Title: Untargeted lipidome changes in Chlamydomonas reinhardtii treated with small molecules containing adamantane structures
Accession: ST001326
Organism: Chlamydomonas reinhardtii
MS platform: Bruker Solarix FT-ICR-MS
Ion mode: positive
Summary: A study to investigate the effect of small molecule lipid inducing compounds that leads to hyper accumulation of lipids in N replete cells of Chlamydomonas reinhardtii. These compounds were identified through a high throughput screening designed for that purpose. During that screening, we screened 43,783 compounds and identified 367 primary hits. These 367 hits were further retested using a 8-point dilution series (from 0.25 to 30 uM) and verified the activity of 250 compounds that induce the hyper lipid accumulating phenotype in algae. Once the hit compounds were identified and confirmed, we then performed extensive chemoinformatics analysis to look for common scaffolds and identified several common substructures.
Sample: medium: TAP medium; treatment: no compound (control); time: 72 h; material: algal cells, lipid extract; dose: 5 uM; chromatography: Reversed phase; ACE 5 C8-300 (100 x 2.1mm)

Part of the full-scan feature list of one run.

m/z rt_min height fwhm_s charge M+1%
646.286 9.71 2.2e6 9 - -
1928.198 9.77 4.2e6 4 - -
1944.935 9.80 2.9e6 13 - -
1936.530 9.87 5.4e6 6 - -
1928.195 9.90 4.2e6 6 - -
645.338 10.00 2.1e6 6 - -
645.849 10.04 1.8e6 7 - -
645.762 10.10 2.8e6 6 - -
1936.558 10.25 5.5e6 30 - -
1924.079 10.29 3.0e6 26 - -
1944.962 10.31 2.9e6 31 - -
646.132 10.31 1.9e6 7 - -
1940.750 10.33 4.7e6 30 - -
645.760 10.36 2.3e6 5 - -
645.268 10.36 1.8e6 5 - -
646.225 10.36 1.7e6 3 - -
645.295 10.36 1.7e6 3 - -
645.733 10.38 2.3e6 5 - -
646.268 10.40 2.2e6 7 - -
1932.382 10.41 5.1e6 31 - -
1924.100 10.43 2.9e6 6 - -
1932.360 10.51 5.0e6 21 - -
1940.728 10.51 4.5e6 21 - -
1924.064 10.51 2.9e6 21 - -
1944.938 10.54 2.8e6 21 - -
645.721 10.55 2.6e6 3 - -
646.186 10.55 2.1e6 3 - -
646.143 10.58 1.8e6 5 - -
645.701 10.64 2.7e6 9 - -
646.189 10.72 1.9e6 9 - -
645.786 10.73 2.6e6 5 - -
646.251 10.73 1.9e6 5 - -
645.322 10.73 1.8e6 5 - -
645.762 10.80 2.3e6 3 - -
645.731 10.81 2.1e6 6 - -
1936.488 10.82 5.5e6 11 - -
1932.310 10.85 5.1e6 25 - -
1940.674 10.87 4.5e6 25 - -
645.748 10.89 2.1e6 8 - -
1924.015 10.95 2.9e6 25 - -
645.791 10.97 3.1e6 3 - -
645.327 10.97 2.3e6 3 - -
1936.457 11.03 5.5e6 5 - -
645.821 11.03 2.5e6 5 - -
646.286 11.03 2.0e6 5 - -
1928.152 11.07 4.3e6 10 - -
1936.448 11.12 5.6e6 7 - -
1928.115 11.12 4.2e6 7 - -
1944.888 11.16 2.8e6 23 - -
1940.640 11.17 4.5e6 7 - -
763.892 11.23 1.8e6 16 - -
645.485 11.31 2.6e6 10 - -
645.049 11.33 2.1e6 7 - -
1944.845 11.36 2.9e6 53 - -
645.556 11.37 1.8e6 5 - -
1924.001 11.40 2.8e6 5 - -
645.529 11.40 2.7e6 5 - -
645.994 11.40 2.0e6 6 - -
1928.110 11.41 4.3e6 44 - -
645.480 11.52 2.0e6 8 - -
1940.632 11.57 4.7e6 45 - -
1932.266 11.61 5.0e6 44 - -
1923.966 11.64 2.9e6 33 - -
645.557 11.71 2.5e6 7 - -
1936.441 11.72 5.5e6 44 - -
646.032 11.72 2.1e6 5 - -
645.094 11.73 2.1e6 5 - -
645.400 11.83 2.0e6 5 - -
646.370 11.85 1.9e6 5 - -
1936.417 11.98 5.7e6 5 - -
646.128 12.09 2.6e6 11 - -
646.595 12.09 1.9e6 7 - -
646.029 12.13 2.6e6 4 - -
646.054 12.14 2.4e6 6 - -
645.585 12.14 1.9e6 7 - -
790.355 12.15 7.6e6 4 - -
646.094 12.17 1.9e6 5 - -
791.359 12.18 4.9e6 9 1 30
791.322 12.18 2.4e6 11 - -
791.268 12.19 2.4e6 8 1 27
1181.428 12.20 2.6e6 10 1 72
773.332 12.20 2.5e6 10 1 50
795.310 12.20 2.4e6 13 1 53
773.294 12.22 1.8e6 10 1 49
790.321 12.23 5.8e6 8 - -
790.265 12.23 5.0e6 8 - -
395.169 12.23 3.9e6 5 - -
646.144 12.32 2.4e6 5 - -
1936.393 12.37 5.6e6 35 - -
1928.065 12.37 4.4e6 41 - -
646.066 12.38 2.6e6 5 - -
645.603 12.38 1.9e6 5 - -
645.643 12.40 2.1e6 7 - -
646.046 12.42 1.9e6 5 - -
646.107 12.48 1.7e6 5 - -
1944.800 12.50 2.9e6 42 - -
1940.587 12.54 4.5e6 37 - -
1923.923 12.54 2.9e6 37 - -
1932.218 12.59 5.2e6 35 - -
1923.976 12.67 2.8e6 15 - -
645.640 12.68 2.0e6 4 - -
1932.271 12.70 5.1e6 11 - -
1940.601 12.71 4.7e6 7 - -
1936.408 12.75 5.8e6 7 - -
1928.076 12.75 4.3e6 7 - -
1936.446 12.81 5.7e6 11 - -
1928.114 12.81 4.2e6 11 - -
1940.659 12.85 4.4e6 3 - -
1936.466 12.88 5.5e6 3 - -
1928.132 12.88 4.0e6 3 - -
764.735 12.89 1.9e6 6 - -
1940.620 12.93 4.4e6 7 - -
1928.091 12.93 4.3e6 7 - -
645.631 12.96 1.8e6 7 - -
646.565 12.97 1.8e6 5 - -
646.112 13.05 3.0e6 7 - -
646.081 13.06 2.4e6 7 - -
646.546 13.06 1.8e6 5 2 57
1923.918 13.07 3.0e6 17 - -
764.744 13.08 1.7e6 5 - -
1936.396 13.17 5.5e6 16 - -
645.855 13.17 2.5e6 7 - -
645.958 13.18 2.7e6 4 - -
645.492 13.18 2.1e6 4 - -
645.879 13.19 2.8e6 6 - -
1940.591 13.20 4.5e6 16 - -
1928.062 13.22 4.3e6 16 - -
646.345 13.25 2.1e6 7 - -
645.945 13.37 2.4e6 5 - -
646.411 13.37 2.0e6 5 - -
1936.392 13.38 5.5e6 11 - -
1944.807 13.41 2.9e6 36 - -
1936.361 13.49 5.6e6 4 - -
1928.027 13.49 4.1e6 4 - -
646.334 13.52 1.9e6 6 - -
1932.221 13.57 5.0e6 23 - -
646.438 13.57 1.8e6 3 - -
1936.401 13.59 5.6e6 9 - -
1928.066 13.59 4.4e6 9 - -
646.124 13.60 2.9e6 3 - -
1944.810 13.61 2.8e6 9 - -
1923.977 13.69 2.9e6 8 - -
1928.088 13.75 4.4e6 18 - -
1923.936 13.75 2.9e6 9 - -
645.759 13.75 2.0e6 5 - -
646.692 13.75 1.9e6 5 - -
645.711 13.77 1.8e6 8 - -
646.639 13.77 1.8e6 5 - -
1940.647 13.78 4.5e6 7 - -
1936.450 13.79 5.6e6 8 - -
1944.857 13.79 3.0e6 8 - -
646.267 13.86 2.0e6 5 - -
1944.821 13.90 3.0e6 18 - -
646.774 13.90 2.0e6 5 - -
1923.955 13.91 2.8e6 9 - -
646.151 13.91 1.9e6 7 - -
1936.416 13.97 5.7e6 18 - -
1944.801 13.98 2.9e6 8 - -
646.245 13.99 1.9e6 6 - -
1936.396 14.04 5.6e6 8 - -
646.338 14.04 2.4e6 5 - -
646.249 14.07 2.6e6 3 - -
646.715 14.07 2.1e6 4 - -
645.784 14.07 2.0e6 3 - -
1940.639 14.11 4.5e6 8 - -
1932.271 14.20 5.1e6 47 - -
646.073 14.29 2.3e6 12 - -
646.110 14.32 2.5e6 5 - -
645.644 14.32 1.9e6 7 - -
1936.445 14.33 5.6e6 39 - -
646.573 14.36 2.0e6 7 - -
645.666 14.37 2.0e6 5 2 41
646.034 14.51 1.9e6 5 - -
645.595 14.56 1.8e6 6 - -
646.115 14.68 2.5e6 6 2 44
646.582 14.68 2.0e6 6 - -
1940.634 14.90 4.6e6 19 - -
646.242 14.91 1.8e6 6 - -
646.281 14.98 2.3e6 7 - -
1923.970 15.03 2.9e6 70 - -
810.468 15.08 1.8e6 22 - -
646.614 15.09 2.0e6 11 - -
854.526 15.09 1.9e6 25 1 61
1928.112 15.10 4.3e6 81 - -
646.192 15.10 2.4e6 9 - -
810.502 15.12 2.8e6 21 - -
766.448 15.12 2.6e6 23 - -
678.416 15.14 2.7e6 21 - -
722.388 15.15 1.8e6 24 1 44
646.132 15.15 1.8e6 6 2 83
678.375 15.16 1.8e6 23 1 43
766.484 15.18 3.4e6 21 - -
722.488 15.18 1.8e6 23 - -
722.462 15.19 3.2e6 23 - -
678.438 15.19 3.1e6 23 1 42
1944.854 15.21 3.0e6 81 - -
634.394 15.24 2.7e6 25 - -
634.417 15.25 2.9e6 7 - -
646.161 15.32 2.5e6 3 - -
646.628 15.32 2.0e6 5 - -
645.697 15.32 1.8e6 3 - -
1936.447 15.38 5.6e6 41 - -
1940.646 15.38 4.7e6 26 - -
1944.903 15.42 2.8e6 18 - -
1936.498 15.46 5.5e6 18 - -
1932.315 15.48 5.1e6 11 - -
1940.685 15.48 4.5e6 11 - -
1924.036 15.53 2.9e6 5 - -
646.421 15.53 1.9e6 3 - -
1932.338 15.54 5.1e6 5 - -
1940.706 15.54 4.5e6 5 - -
1936.549 15.63 5.5e6 25 - -
1940.746 15.69 4.6e6 21 - -
1932.375 15.72 5.0e6 21 - -
1928.215 15.76 4.3e6 25 - -
1924.053 16.00 2.8e6 5 - -
645.348 16.00 1.8e6 6 - -
1940.719 16.02 4.4e6 5 - -
1944.930 16.02 2.8e6 5 - -
645.865 16.03 2.6e6 4 - -
1932.313 16.07 5.2e6 4 - -
1944.907 16.11 2.7e6 3 - -
645.769 16.11 2.5e6 3 - -
646.235 16.11 1.9e6 5 - -
645.304 16.11 1.9e6 3 - -
645.781 16.15 2.7e6 2 - -
1932.366 16.16 5.0e6 17 - -
1944.948 16.24 2.9e6 15 - -
645.297 16.24 1.8e6 8 - -
1928.203 16.25 4.1e6 14 - -
1924.070 16.33 2.9e6 15 - -
1940.749 16.36 4.6e6 5 - -
645.850 16.40 2.3e6 8 - -
1940.695 16.43 4.7e6 6 - -
1944.926 16.51 2.9e6 13 - -
645.829 16.53 2.7e6 3 - -
646.292 16.53 1.9e6 5 - -
645.719 16.55 2.6e6 7 - -
645.254 16.55 2.0e6 7 - -
1940.749 16.59 4.6e6 13 - -
1924.058 16.63 3.0e6 7 - -
645.761 16.63 2.9e6 5 - -
646.224 16.63 2.2e6 3 - -
645.294 16.63 2.2e6 3 - -
1936.555 16.67 5.5e6 13 - -
1940.720 16.68 4.6e6 7 - -
1944.972 16.69 2.8e6 9 - -
646.278 16.69 1.9e6 3 - -
1932.386 16.71 5.0e6 17 - -
1928.230 16.73 4.3e6 17 - -
1924.090 16.74 2.9e6 17 - -
1936.525 16.78 5.6e6 6 - -
1944.930 16.78 2.9e6 6 - -
646.179 16.81 2.0e6 4 - -
646.230 16.83 2.0e6 5 - -
1932.317 16.84 5.2e6 10 - -
1940.683 16.84 4.5e6 10 - -
1944.892 16.88 2.9e6 10 - -
764.750 16.89 1.9e6 5 - -
1936.489 16.92 5.4e6 7 - -
646.141 16.96 2.2e6 4 - -
646.595 16.96 1.8e6 3 - -
1924.024 16.97 2.8e6 10 - -
645.696 17.08 1.9e6 6 - -
1936.508 17.14 5.6e6 23 - -
1932.332 17.14 5.1e6 17 - -
1944.912 17.16 2.9e6 23 - -
646.534 17.20 2.0e6 5 - -
764.817 17.28 1.9e6 9 - -
1928.178 17.30 4.4e6 23 - -
646.067 17.30 2.6e6 5 2 72
645.602 17.30 2.2e6 5 - -
645.638 17.32 1.9e6 8 - -
646.585 17.34 1.9e6 4 - -
1924.041 17.35 3.0e6 23 - -
646.626 17.38 1.8e6 5 - -
1940.674 17.42 4.7e6 9 - -
645.663 17.45 1.8e6 3 - -
646.102 17.49 2.4e6 3 - -
646.573 17.49 1.8e6 4 - -
1936.454 17.50 5.5e6 8 - -
601.395 17.50 3.2e6 19 1 44
1944.886 17.51 2.8e6 9 - -
637.272 17.51 2.3e6 21 - -
1928.153 17.54 4.1e6 9 - -
637.247 17.55 1.9e6 19 1 44
1932.281 17.56 5.2e6 8 - -
567.393 17.67 3.1e6 11 - -
646.175 17.67 2.5e6 3 - -
646.641 17.67 2.0e6 3 2 53
646.694 17.70 1.8e6 4 - -
1928.131 17.71 4.3e6 21 - -
1932.294 17.74 5.1e6 17 - -
1940.652 17.74 4.8e6 21 - -
646.261 17.75 2.0e6 4 - -
583.369 17.81 2.1e6 33 - -
646.678 17.81 1.8e6 6 - -
601.372 17.83 5.7e6 9 - -
1936.467 17.85 5.5e6 17 - -
1923.990 17.85 3.0e6 29 - -
567.393 17.87 3.7e6 11 - -
646.226 17.87 2.2e6 5 - -
646.695 17.87 1.8e6 5 - -
602.376 17.88 3.0e6 16 1 27
568.396 17.91 2.2e6 28 1 25
567.377 17.92 5.0e6 30 - -
567.409 17.92 2.6e6 28 1 42
1186.767 17.94 3.6e6 15 1 111
567.347 17.94 2.9e6 29 1 46
583.370 17.94 2.5e6 23 - -
1186.563 17.94 1.9e6 14 1 84
1936.432 17.97 5.6e6 7 - -
1932.260 17.97 5.2e6 7 - -
1940.625 17.97 4.6e6 7 - -
1928.103 17.97 4.3e6 7 - -
568.380 17.97 2.5e6 28 - -
283.693 17.97 1.8e6 29 2 49
1924.013 17.99 2.9e6 21 - -
756.364 18.04 1.9e6 11 1 44
650.429 18.07 2.7e6 17 1 42
601.344 18.08 7.5e6 30 - -
601.414 18.08 6.3e6 33 1 42
300.693 18.08 4.8e6 30 - -
1944.868 18.08 2.9e6 10 - -
1928.150 18.12 4.2e6 23 - -
602.347 18.12 3.3e6 29 1 24
301.195 18.12 2.2e6 29 2 23
650.403 18.15 2.3e6 23 1 55
1940.673 18.17 4.6e6 23 - -
762.433 18.20 1.8e6 15 1 52
762.468 18.24 2.4e6 15 1 57
602.375 18.26 2.0e6 12 - -
646.745 18.26 1.9e6 4 - -
1944.892 18.29 2.9e6 15 - -
646.404 18.32 1.8e6 4 - -
646.360 18.34 2.1e6 7 3 84
720.403 18.37 1.8e6 13 1 45
774.432 18.39 2.5e6 13 - -
774.467 18.40 3.8e6 13 - -
774.380 18.40 1.8e6 13 1 53
1936.445 18.41 5.7e6 27 - -
774.458 18.41 2.7e6 8 - -
774.495 18.43 1.9e6 13 1 49
646.450 18.45 2.6e6 7 - -
646.425 18.46 2.0e6 8 - -
775.473 18.46 2.0e6 13 - -
601.373 18.50 4.2e6 11 - -
1940.639 18.51 4.6e6 23 - -
765.305 18.54 1.7e6 9 - -
1944.851 18.61 2.8e6 23 - -
646.935 18.61 2.1e6 3 - -
646.495 18.64 2.3e6 6 2 55
646.890 18.74 1.9e6 5 - -
646.356 18.83 2.3e6 3 - -
1928.118 18.84 4.2e6 5 - -
646.301 18.85 2.0e6 5 - -
646.779 18.85 1.8e6 5 - -
646.724 18.90 1.8e6 5 - -
1932.254 18.96 5.1e6 18 - -
645.907 18.97 2.2e6 7 - -
1940.626 18.98 4.5e6 9 - -
646.374 18.98 2.7e6 5 - -
1944.824 19.05 2.9e6 33 - -
646.357 19.09 2.1e6 13 - -
765.180 19.11 1.8e6 6 - -
1936.428 19.12 5.8e6 18 - -
1928.097 19.12 4.3e6 18 - -
601.395 19.15 3.3e6 29 - -
601.373 19.15 2.6e6 11 - -
601.344 19.16 2.1e6 31 - -
646.341 19.21 2.7e6 5 - -
645.875 19.21 2.2e6 5 - -
602.400 19.28 1.7e6 19 - -
601.414 19.31 2.0e6 29 - -
776.395 19.32 3.8e6 13 1 51
776.511 19.32 3.4e6 13 1 49
776.484 19.34 6.0e6 15 1 63
776.447 19.34 4.4e6 15 1 50
388.233 19.34 2.3e6 13 2 48
1923.944 19.36 3.0e6 11 - -
646.366 19.36 2.5e6 5 - -
734.442 19.39 5.2e6 12 1 41
734.339 19.40 5.8e6 12 1 43
367.201 19.40 3.6e6 13 2 39
734.382 19.41 6.9e6 14 1 42
1944.858 19.42 3.0e6 23 - -
1923.992 19.49 3.0e6 23 - -
1932.285 19.52 5.0e6 23 - -
1936.460 19.53 5.6e6 15 - -
646.404 19.55 2.5e6 9 - -
646.868 19.55 2.0e6 11 - -
645.936 19.55 2.0e6 11 - -
646.420 19.56 2.4e6 3 - -
1940.651 19.61 4.8e6 23 - -
1928.129 19.61 4.3e6 23 - -
646.314 19.76 1.9e6 4 - -
1936.422 19.78 5.5e6 10 - -
1932.248 19.78 4.9e6 10 - -
646.395 19.81 2.4e6 11 - -
646.860 19.81 2.1e6 7 - -
